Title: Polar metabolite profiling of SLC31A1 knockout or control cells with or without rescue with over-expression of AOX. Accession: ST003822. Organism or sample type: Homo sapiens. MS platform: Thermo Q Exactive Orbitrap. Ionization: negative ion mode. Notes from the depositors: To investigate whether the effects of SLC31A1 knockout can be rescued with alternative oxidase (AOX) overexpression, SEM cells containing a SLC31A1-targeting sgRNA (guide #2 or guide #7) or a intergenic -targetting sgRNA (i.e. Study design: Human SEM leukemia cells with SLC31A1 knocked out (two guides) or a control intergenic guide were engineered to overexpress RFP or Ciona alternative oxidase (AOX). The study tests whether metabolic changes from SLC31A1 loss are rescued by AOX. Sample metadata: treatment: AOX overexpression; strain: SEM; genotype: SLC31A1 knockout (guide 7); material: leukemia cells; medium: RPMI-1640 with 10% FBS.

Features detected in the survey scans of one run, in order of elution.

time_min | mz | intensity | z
2.86 | 490.882 | 5.7e5 | -
2.87 | 209.057 | 1.0e6 | -
2.87 | 411.964 | 9.1e5 | -
2.87 | 412.956 | 5.6e5 | -
2.87 | 257.050 | 5.2e5 | -
2.87 | 366.971 | 5.1e5 | -
2.87 | 136.041 | 1.8e5 | -
2.87 | 198.041 | 1.8e5 | -
2.87 | 492.878 | 1.5e5 | 1
2.87 | 127.985 | 1.1e5 | -
2.87 | 142.051 | 1.1e5 | -
2.87 | 223.072 | 9.9e4 | -
2.87 | 99.045 | 9.0e4 | -
2.87 | 167.046 | 8.7e4 | -
2.89 | 290.979 | 4.4e5 | 1
2.89 | 179.000 | 3.7e5 | -
2.89 | 378.989 | 3.6e5 | 1
2.89 | 320.973 | 2.8e5 | -
2.89 | 139.052 | 1.2e5 | -
2.89 | 131.035 | 1.1e5 | -
2.89 | 141.983 | 9.2e4 | -
2.89 | 475.093 | 7.4e4 | -
2.91 | 287.041 | 8.6e4 | -
2.92 | 128.035 | 7.6e5 | -
2.92 | 257.031 | 5.0e5 | 1
2.92 | 98.025 | 2.8e5 | -
2.92 | 219.041 | 1.3e5 | -
2.92 | 96.970 | 1.2e5 | -
2.92 | 491.884 | 1.2e5 | -
2.92 | 238.072 | 1.1e5 | -
2.92 | 223.025 | 1.0e5 | -
2.92 | 213.041 | 1.0e5 | -
2.92 | 152.055 | 1.0e5 | -
2.92 | 197.013 | 7.9e4 | -
2.92 | 254.051 | 7.8e4 | -
2.94 | 413.961 | 8.5e4 | -
2.94 | 122.003 | 8.7e5 | -
2.94 | 366.979 | 7.5e5 | -
2.94 | 116.035 | 4.7e5 | -
2.94 | 392.987 | 3.1e5 | -
2.94 | 274.057 | 3.0e5 | -
2.94 | 137.025 | 2.2e5 | -
2.94 | 166.985 | 2.1e5 | -
2.94 | 383.967 | 2.0e5 | -
2.94 | 204.981 | 1.8e5 | -
2.94 | 321.966 | 1.6e5 | -
2.94 | 145.051 | 1.3e5 | -
2.94 | 73.030 | 1.0e5 | -
2.94 | 196.026 | 9.3e4 | -
2.94 | 293.078 | 8.6e4 | -
2.94 | 143.035 | 8.5e4 | -
2.96 | 461.908 | 5.0e5 | -
2.96 | 480.892 | 9.4e4 | -
2.97 | 167.994 | 8.3e5 | -
2.97 | 166.999 | 4.9e5 | -
2.97 | 178.984 | 4.0e5 | -
2.97 | 186.005 | 1.7e5 | -
2.97 | 191.020 | 1.1e5 | -
2.97 | 311.089 | 1.1e5 | -
2.97 | 129.031 | 1.0e5 | -
2.97 | 368.974 | 8.0e4 | -
2.99 | 414.920 | 2.2e5 | -
2.99 | 124.992 | 1.4e6 | -
2.99 | 194.011 | 1.4e6 | -
2.99 | 117.056 | 1.4e5 | -
2.99 | 436.047 | 1.2e5 | -
2.99 | 301.995 | 9.9e4 | -
2.99 | 672.911 | 9.8e4 | -
2.99 | 454.057 | 9.5e4 | -
2.99 | 323.090 | 9.4e4 | -
3.02 | 171.030 | 2.2e5 | -
3.02 | 153.987 | 1.9e5 | -
3.02 | 149.042 | 1.7e5 | -
3.02 | 151.001 | 1.5e5 | -
3.02 | 288.016 | 9.7e4 | -
3.02 | 126.988 | 8.6e4 | -
3.04 | 427.172 | 1.7e5 | -
3.04 | 89.024 | 9.8e5 | -
3.04 | 216.933 | 3.5e5 | -
3.04 | 106.996 | 2.1e5 | -
3.04 | 344.980 | 1.0e5 | -
3.04 | 185.112 | 8.3e4 | -
3.04 | 153.959 | 7.7e4 | -
3.06 | 262.962 | 7.5e4 | -
3.07 | 274.984 | 1.3e6 | -
3.07 | 135.030 | 1.2e6 | -
3.07 | 117.019 | 9.0e5 | -
3.07 | 161.009 | 5.3e5 | -
3.07 | 169.015 | 5.1e5 | -
3.07 | 150.986 | 4.6e5 | -
3.07 | 147.057 | 4.1e5 | -
3.07 | 886.860 | 3.1e5 | -
3.07 | 109.987 | 1.4e5 | -
3.07 | 457.055 | 7.7e4 | -
3.09 | 220.019 | 1.3e6 | 1
3.09 | 136.994 | 1.3e6 | 1
3.09 | 242.013 | 8.3e5 | -
3.09 | 426.914 | 7.9e5 | -
3.09 | 154.015 | 7.5e5 | -
3.09 | 151.005 | 4.6e5 | -
